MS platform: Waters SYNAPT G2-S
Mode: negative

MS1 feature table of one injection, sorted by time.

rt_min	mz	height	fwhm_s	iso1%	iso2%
3.50	446.194	3.2e2	17	-	-
3.58	191.070	1.6e3	53	-	-
3.58	269.137	1.6e3	24	-	-
3.58	425.173	9.2e2	17	-	-
3.58	179.070	9.0e2	44	-	-
3.58	446.179	8.0e2	40	-	-
3.58	450.103	7.0e2	49	-	-
3.58	407.186	5.6e2	28	-	-
3.58	443.183	5.0e2	33	-	-
3.58	267.083	4.4e2	42	-	-
3.58	181.049	4.3e2	37	-	-
3.58	195.101	3.4e2	48	-	-
3.58	114.027	2.2e2	33	-	-
3.63	267.119	1.4e3	28	-	-
3.63	347.166	1.3e3	28	-	-
3.63	455.182	1.2e3	17	-	-
3.63	271.152	8.3e2	53	-	-
3.63	515.152	7.3e2	20	-	-
3.63	315.139	7.2e2	21	-	-
3.63	299.056	6.0e2	42	-	-
3.63	298.039	2.8e2	28	-	-
3.71	301.035	1.4e3	17	-	-
3.71	203.070	1.3e3	12	-	-
3.71	327.048	1.1e3	20	-	-
3.71	405.075	9.5e2	40	-	-
3.71	217.048	9.4e2	32	-	-
3.71	316.119	5.0e2	45	-	-
3.71	317.098	4.1e2	44	-	-
3.77	393.115	1.4e3	20	-	-
3.77	384.130	7.1e2	45	-	-
3.77	406.172	3.2e2	28	-	-
3.85	345.114	9.6e2	73	-	-
3.85	339.013	6.2e2	24	-	-
3.85	287.090	6.1e2	40	-	-
3.85	543.097	5.0e2	32	-	-
3.85	497.097	3.9e2	37	-	-
3.85	194.904	3.7e2	155	-	-
3.91	323.073	1.5e3	28	-	-
3.91	229.142	1.2e3	32	-	-
3.91	419.091	1.2e3	20	-	-
